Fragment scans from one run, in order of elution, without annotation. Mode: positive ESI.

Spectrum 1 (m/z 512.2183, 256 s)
[101.9528, 5]; [112.0158, 33]; [164.9297, 13]; [182.0579, 11]; [184.0740, 21]; [189.0317, 11]; [195.0417, 34]; [212.0684, 100]; [241.0623, 15]; [245.0947, 30]; [264.8231, 5]; [339.0776, 15]; [401.2091, 78]; [439.1288, 21]; [470.7999, 5]; [495.1877, 17]

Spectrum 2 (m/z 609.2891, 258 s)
[139.0253, 8]; [255.1944, 8]; [262.1141, 6]; [330.3344, 8]; [355.1100, 6]; [363.0352, 21]; [423.3490, 11]; [424.0908, 11]; [438.7970, 6]; [443.3453, 6]; [459.2033, 9]; [463.1726, 8]; [474.1187, 6]; [489.1965, 8]; [501.7183, 10]; [510.9279, 6]; [519.1807, 18]; [525.2613, 8]; [549.1776, 38]; [550.0550, 10]; [551.2594, 19]; [553.4080, 8]; [571.0181, 6]; [572.5062, 6]; [577.3494, 6]; [582.2320, 7]; [591.0477, 43]; [592.3732, 100]

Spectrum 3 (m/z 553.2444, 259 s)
[178.8005, 6]; [195.0414, 27]; [227.2431, 7]; [231.0245, 6]; [244.9488, 5]; [334.8255, 7]; [355.1837, 7]; [369.1827, 6]; [383.0582, 6]; [439.1272, 59]; [442.7146, 6]; [495.1914, 100]

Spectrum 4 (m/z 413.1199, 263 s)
[159.0588, 10]; [177.0215, 28]; [187.0627, 6]; [193.9523, 100]; [194.9409, 6]; [215.1574, 6]; [220.1325, 8]; [277.1378, 5]; [279.1687, 7]; [281.1807, 6]; [283.3072, 4]; [292.1774, 4]; [295.2904, 4]; [313.1546, 9]; [315.2095, 7]; [325.0774, 4]; [352.1539, 7]; [353.1774, 8]; [354.6566, 5]; [355.3072, 14]; [367.2937, 6]; [377.2127, 7]; [394.3585, 21]; [395.2843, 57]; [396.1548, 18]; [403.9511, 6]

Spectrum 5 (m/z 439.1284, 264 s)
[194.9391, 55]; [283.0793, 8]; [313.0372, 100]; [382.9696, 31]

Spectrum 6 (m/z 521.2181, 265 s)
[216.1262, 8]; [260.1719, 11]; [261.0463, 5]; [265.2540, 10]; [280.2273, 13]; [291.1404, 4]; [313.0920, 6]; [391.8285, 25]; [413.8706, 17]; [414.7539, 12]; [427.1928, 6]; [433.2365, 7]; [460.6966, 4]; [463.3445, 9]; [464.2210, 5]; [475.3081, 6]; [477.0970, 8]; [485.2418, 10]; [486.3095, 6]; [487.2770, 4]; [488.3430, 14]; [490.4464, 9]; [502.4875, 90]; [503.3161, 100]; [504.2630, 50]

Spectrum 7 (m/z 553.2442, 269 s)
[195.0417, 24]; [291.8857, 6]; [339.8839, 6]; [369.1812, 10]; [374.2725, 5]; [430.7006, 6]; [439.1277, 51]; [457.7087, 6]; [471.3728, 7]; [495.1906, 100]

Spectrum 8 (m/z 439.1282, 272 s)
[194.9833, 100]; [283.0621, 7]; [313.0723, 100]; [383.0370, 48]

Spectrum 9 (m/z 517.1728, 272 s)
[429.1950, 100]; [430.2550, 49]

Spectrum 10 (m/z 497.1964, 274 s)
[127.0156, 10]; [165.0311, 8]; [179.0471, 9]; [181.0262, 24]; [182.0297, 9]; [183.0302, 4]; [195.0419, 60]; [196.0454, 29]; [197.0464, 14]; [209.0578, 6]; [283.1094, 8]; [284.1132, 12]; [285.1151, 4]; [313.1199, 19]; [314.1236, 35]; [315.1256, 15]; [369.1826, 19]; [370.1863, 71]; [371.1887, 35]; [384.0685, 5]; [439.1283, 18]; [440.1319, 100]; [441.1342, 72]; [497.1968, 59]

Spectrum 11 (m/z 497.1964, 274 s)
[370.1947, 11]; [439.1975, 24]; [440.1440, 100]; [441.0788, 34]

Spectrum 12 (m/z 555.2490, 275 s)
[495.1350, 41]; [496.1380, 100]; [497.1339, 54]

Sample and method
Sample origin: Homo sapiens
Instrument: LTQ Velos ETD
Run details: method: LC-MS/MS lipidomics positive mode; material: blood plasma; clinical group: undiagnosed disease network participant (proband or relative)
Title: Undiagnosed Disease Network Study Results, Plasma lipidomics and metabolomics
